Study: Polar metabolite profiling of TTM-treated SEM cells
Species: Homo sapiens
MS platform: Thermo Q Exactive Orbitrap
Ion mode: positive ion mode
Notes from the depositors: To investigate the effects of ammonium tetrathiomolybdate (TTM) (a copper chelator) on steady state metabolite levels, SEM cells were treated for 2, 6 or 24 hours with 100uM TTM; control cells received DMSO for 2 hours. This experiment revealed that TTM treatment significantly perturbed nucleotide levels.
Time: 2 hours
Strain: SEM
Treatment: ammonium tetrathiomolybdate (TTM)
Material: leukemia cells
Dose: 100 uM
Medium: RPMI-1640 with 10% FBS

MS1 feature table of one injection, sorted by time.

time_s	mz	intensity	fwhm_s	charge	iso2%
615	209.086	1.5e5	12	-	-
615	382.079	1.4e5	12	-	-
615	252.994	1.4e5	8	-	-
615	436.060	1.3e5	14	-	-
615	187.072	1.2e5	12	-	-
615	155.034	1.0e5	10	-	-
616	242.066	4.9e5	61	-	-
616	213.124	2.9e5	53	-	-
616	349.125	1.7e5	44	-	-
616	399.252	1.6e5	47	-	-
616	349.055	1.5e5	9	-	-
616	412.146	1.4e5	10	-	-
616	73.076	1.3e5	23	-	-
616	95.061	1.3e5	23	-	-
616	444.137	1.3e5	31	-	-
616	227.103	1.2e5	12	-	-
616	341.099	1.1e5	19	-	-
617	312.129	7.6e5	13	-	-
617	335.109	2.9e5	47	-	-
617	217.032	1.9e5	9	-	-
617	421.336	1.4e5	39	-	-
617	272.145	1.3e5	9	-	-
617	459.126	9.1e4	8	-	-
619	164.056	6.8e5	15	-	-
619	352.105	3.5e5	21	-	-
619	319.125	3.3e5	10	-	-
619	209.004	2.8e5	20	-	-
619	243.098	2.8e5	28	-	-
619	431.131	2.0e5	45	-	-
619	156.139	2.0e5	525	-	-
619	361.125	1.7e5	23	-	-
619	391.136	1.5e5	46	-	-
619	294.055	1.4e5	30	-	-
619	341.219	1.3e5	25	-	-
620	326.109	5.9e5	51	-	-
620	414.078	4.8e5	16	-	-
620	386.072	2.5e5	20	-	-
620	269.107	1.8e5	13	-	-
620	461.017	1.7e5	12	-	-
620	100.076	1.3e5	18	-	-
620	139.051	1.3e5	22	-	-
620	344.109	1.2e5	12	-	-
620	428.277	1.1e5	9	-	-
621	480.136	3.2e5	29	-	-
621	345.082	1.8e5	22	-	-
621	231.012	1.7e5	10	-	-
621	482.998	1.6e5	13	-	-
621	403.086	1.3e5	19	-	-
621	86.097	1.3e5	9	-	-
621	226.056	1.3e5	8	-	-
621	168.029	1.3e5	8	-	-
623	221.077	3.4e5	25	-	-
623	365.070	2.1e5	25	-	-
623	206.103	1.2e5	9	-	-
623	354.083	9.3e4	7	-	-
624	307.066	2.2e5	16	-	-
624	390.152	1.1e5	13	-	-
625	142.027	3.0e5	20	-	-
625	431.081	2.2e5	21	-	-
625	395.996	1.2e5	20	-	-
627	244.046	8.5e5	25	-	-
627	245.114	1.8e5	10	-	-
627	374.120	1.6e5	12	-	-
627	221.085	1.4e5	28	-	-
627	160.181	1.2e5	13	-	-
627	256.176	1.2e5	13	-	-
628	352.124	7.6e5	41	-	-
628	243.027	3.0e5	13	-	-
628	441.272	2.5e5	351	-	-
628	283.020	2.4e5	13	-	-
628	449.339	2.2e5	400	-	-
628	316.125	1.6e5	7	-	-
628	240.097	1.3e5	16	-	-
628	166.098	1.3e5	35	-	-
628	226.072	1.0e5	9	-	-
628	116.144	9.3e4	17	-	-
629	335.074	6.3e5	13	-	-
629	183.114	3.6e5	32	-	-
629	395.130	1.9e5	68	-	-
629	327.072	1.6e5	25	-	-
629	448.365	1.4e5	38	-	-
629	290.147	1.4e5	5	-	-
629	145.050	1.2e5	8	-	-
629	244.191	1.1e5	20	-	-
630	297.193	1.7e5	36	-	-
630	146.045	1.3e5	14	-	-
630	274.033	1.2e5	5	-	-
630	268.093	1.0e5	12	-	-
631	301.104	9.4e4	8	-	-
632	172.061	8.3e5	20	-	-
632	391.088	3.7e5	21	-	-
632	316.114	3.6e5	27	-	-
632	198.040	3.2e5	39	-	-
632	201.051	2.2e5	32	-	-
632	424.146	2.2e5	121	-	-
632	172.024	1.7e5	7	-	-
632	301.054	1.4e5	27	-	-
632	156.029	1.4e5	13	-	-
632	326.088	1.1e5	9	-	-
634	246.061	7.1e5	35	-	-
634	263.088	5.6e5	47	-	-
634	365.119	3.7e5	52	-	-
634	295.125	2.8e5	12	-	-
634	324.129	2.6e5	42	-	-
634	309.102	2.3e5	42	-	-
634	223.075	1.8e5	21	-	-
634	240.051	1.7e5	78	-	-
634	454.157	1.6e5	21	-	-
634	389.071	1.4e5	21	-	-
634	351.113	1.4e5	12	-	-
634	128.144	1.2e5	25	-	-
634	226.035	1.2e5	20	-	-
634	436.343	1.1e5	17	-	-
635	208.046	1.3e5	9	-	-
635	447.126	1.3e5	29	-	-
636	150.998	2.0e5	8	-	-
636	254.067	1.9e5	17	-	-
636	269.107	1.5e5	8	-	-
636	484.131	1.2e5	9	-	-
636	442.157	1.2e5	12	-	-
636	231.012	9.5e4	10	-	-
637	447.068	5.7e5	14	-	-
637	324.060	3.7e5	14	-	-
637	545.962	2.5e5	23	-	-
637	691.071	2.1e5	16	-	-
637	117.066	1.4e5	34	-	-
637	297.101	1.2e5	16	-	-
637	444.114	1.0e5	8	-	-
638	273.038	6.0e5	19	-	-
638	279.083	1.9e5	44	-	-
638	203.067	1.9e5	9	-	-
638	386.109	1.5e5	27	-	-
638	112.051	1.4e5	6	-	-
638	370.099	1.3e5	8	-	-
638	298.056	1.2e5	10	-	-
641	248.077	8.9e5	74	-	-
641	222.061	5.8e5	35	-	-
642	571.001	8.3e5	16	1	-
642	706.085	1.8e5	9	-	-
642	482.152	1.5e5	22	-	-
642	346.125	1.4e5	24	-	-
642	141.066	1.3e5	9	-	-
642	109.102	1.2e5	25	-	-
643	318.094	5.9e5	15	-	-
643	567.971	4.4e5	17	-	-
643	180.045	1.2e5	10	-	-
643	486.147	9.9e4	8	-	-
644	589.012	2.2e5	19	-	-
644	553.063	1.9e5	16	-	-
644	97.992	1.4e5	19	-	-
644	435.126	1.2e5	24	-	-
645	396.104	1.7e5	9	-	-
645	74.060	1.1e5	13	-	-
646	296.098	9.5e5	75	-	-
646	531.972	2.2e5	23	-	-
646	460.110	2.0e5	92	-	-
646	508.044	1.7e5	10	-	-
646	386.130	1.7e5	99	-	-
646	419.131	1.4e5	46	-	-
647	348.071	7.1e5	32	-	-
647	234.061	6.5e5	36	-	-
647	264.108	6.3e5	19	-	-
647	412.110	5.5e5	25	-	-
647	351.104	4.3e5	30	-	-
647	398.130	4.1e5	58	-	-
647	340.124	3.8e5	51	-	-
647	440.141	3.7e5	32	-	-
647	307.114	2.4e5	30	-	-
647	303.083	2.1e5	63	-	-
647	354.140	2.0e5	29	-	-
647	377.072	1.7e5	49	-	-
647	417.115	1.7e5	71	-	-
647	464.141	1.6e5	39	-	-
647	114.055	1.3e5	30	-	-
647	276.108	1.1e5	28	-	-
649	428.038	8.9e5	29	-	-
649	249.061	8.1e5	27	-	-
649	160.061	6.6e5	21	-	-
649	294.119	6.0e5	29	-	-
649	376.088	4.4e5	76	-	-
649	342.083	3.3e5	61	-	-
649	270.061	3.3e5	53	-	-
649	405.114	1.8e5	46	-	-
649	407.130	1.6e5	32	-	-
649	221.114	1.5e5	25	-	-
649	476.105	1.4e5	62	-	-
649	356.099	1.4e5	10	-	-
650	312.093	7.9e5	21	-	-
650	351.033	6.3e5	15	-	-
650	192.051	4.3e5	25	-	-
650	213.040	4.0e5	16	-	-
650	225.080	3.7e5	56	-	-
650	381.114	3.3e5	24	-	-
650	418.099	2.9e5	81	-	-
650	317.049	2.2e5	29	-	-
650	243.062	1.9e5	46	-	-
650	153.019	1.8e5	8	-	-
650	434.130	1.6e5	92	-	-
650	326.073	1.5e5	10	-	-
650	309.093	1.5e5	9	-	-
